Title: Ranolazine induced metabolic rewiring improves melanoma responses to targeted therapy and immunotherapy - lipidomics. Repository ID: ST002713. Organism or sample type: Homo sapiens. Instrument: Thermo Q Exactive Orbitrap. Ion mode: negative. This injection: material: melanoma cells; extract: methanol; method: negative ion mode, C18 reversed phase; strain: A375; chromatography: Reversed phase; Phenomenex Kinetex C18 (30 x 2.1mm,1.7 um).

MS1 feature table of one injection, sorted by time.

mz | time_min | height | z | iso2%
439.307 | 1.93 | 8.4e3 | - | -
337.185 | 1.94 | 1.5e4 | - | -
245.904 | 1.94 | 1.0e4 | - | -
178.098 | 1.94 | 9.4e3 | - | -
165.836 | 1.94 | 8.7e3 | - | -
231.124 | 1.94 | 8.3e3 | - | -
515.681 | 1.95 | 7.8e4 | 2 | -
526.315 | 1.95 | 5.1e4 | 1 | -
281.213 | 1.95 | 4.5e4 | - | -
367.216 | 1.95 | 2.3e4 | - | -
557.289 | 1.95 | 2.0e4 | - | -
449.239 | 1.95 | 8.8e3 | - | -
498.263 | 1.96 | 4.2e4 | 1 | -
407.188 | 1.96 | 2.0e4 | - | -
223.170 | 1.96 | 1.9e4 | - | -
411.241 | 1.96 | 1.6e4 | - | -
147.788 | 1.96 | 1.4e4 | - | -
489.271 | 1.96 | 1.3e4 | - | -
249.892 | 1.96 | 1.3e4 | - | -
425.291 | 1.96 | 1.1e4 | - | -
328.258 | 1.96 | 1.1e4 | - | -
177.859 | 1.96 | 9.4e3 | - | -
163.076 | 1.96 | 9.0e3 | - | -
410.162 | 1.96 | 2.4e4 | - | -
243.087 | 1.96 | 1.4e4 | - | -
311.187 | 1.96 | 9.9e3 | - | -
419.265 | 1.96 | 9.2e3 | - | -
611.037 | 1.97 | 3.0e4 | - | -
427.343 | 1.97 | 1.8e4 | - | -
381.114 | 1.97 | 1.2e4 | - | -
367.249 | 1.97 | 1.0e4 | - | -
496.268 | 1.98 | 2.8e4 | - | -
571.290 | 1.98 | 2.0e4 | - | -
331.213 | 1.98 | 1.6e4 | - | -
433.245 | 1.98 | 1.3e4 | - | -
198.904 | 1.98 | 8.7e4 | - | -
339.254 | 1.98 | 2.1e4 | - | -
345.229 | 1.98 | 2.0e4 | - | -
455.267 | 1.98 | 1.7e4 | - | -
267.124 | 1.98 | 1.3e4 | - | -
447.134 | 1.98 | 1.3e4 | - | -
178.858 | 1.98 | 1.2e4 | - | -
246.895 | 1.98 | 1.2e4 | - | -
417.250 | 1.98 | 1.1e4 | - | -
526.253 | 1.98 | 1.0e4 | - | -
522.284 | 1.99 | 9.3e4 | 1 | -
528.689 | 1.99 | 1.3e4 | - | -
483.274 | 1.99 | 1.2e4 | - | -
459.225 | 1.99 | 1.2e4 | - | -
499.292 | 1.99 | 1.2e4 | - | -
182.082 | 1.99 | 9.9e3 | - | -
138.019 | 1.99 | 1.9e4 | - | -
427.307 | 1.99 | 1.7e4 | - | -
404.151 | 1.99 | 1.5e4 | - | -
232.061 | 1.99 | 8.0e3 | - | -
761.391 | 2.00 | 1.2e4 | - | -
137.023 | 2.00 | 1.1e4 | - | -
567.298 | 2.01 | 1.9e4 | - | -
441.359 | 2.01 | 1.3e4 | - | -
237.150 | 2.01 | 1.1e4 | - | -
409.296 | 2.01 | 9.7e3 | - | -
200.137 | 2.01 | 9.5e3 | - | -
647.321 | 2.02 | 2.1e4 | - | -
501.271 | 2.02 | 1.1e4 | - | -
270.164 | 2.02 | 8.6e3 | - | -
271.228 | 2.02 | 1.4e5 | 1 | -
337.206 | 2.02 | 1.3e5 | 1 | -
333.229 | 2.02 | 1.1e5 | 1 | -
564.097 | 2.02 | 5.7e4 | - | -
597.306 | 2.02 | 4.9e4 | 1 | -
566.093 | 2.02 | 2.0e4 | - | -
141.055 | 2.02 | 1.4e4 | - | -
180.923 | 2.02 | 1.3e4 | - | -
429.250 | 2.02 | 1.1e4 | - | -
387.275 | 2.02 | 9.5e3 | - | -
219.007 | 2.03 | 1.1e4 | - | -
174.860 | 2.03 | 9.2e3 | - | -
552.331 | 2.04 | 9.6e4 | 1 | -
250.145 | 2.04 | 8.2e4 | 1 | -
221.154 | 2.04 | 2.8e4 | - | -
477.270 | 2.04 | 1.4e4 | - | -
517.302 | 2.04 | 9.7e3 | - | -
450.263 | 2.04 | 2.6e4 | - | -
182.082 | 2.04 | 1.1e4 | - | -
225.025 | 2.04 | 1.0e4 | - | -
200.858 | 2.05 | 7.6e4 | - | -
307.195 | 2.05 | 6.5e4 | 1 | -
403.270 | 2.05 | 6.3e4 | - | -
593.027 | 2.05 | 1.7e4 | - | -
141.054 | 2.05 | 1.2e4 | - | -
417.192 | 2.05 | 1.0e4 | - | -
267.160 | 2.05 | 9.0e3 | - | -
381.232 | 2.06 | 9.3e4 | 1 | -
247.892 | 2.06 | 4.0e4 | - | -
409.236 | 2.06 | 4.0e4 | - | -
193.086 | 2.06 | 1.3e4 | - | -
427.234 | 2.06 | 9.9e3 | - | -
388.253 | 2.07 | 4.7e4 | 1 | -
602.347 | 2.07 | 2.7e4 | - | -
408.252 | 2.07 | 2.0e4 | - | -
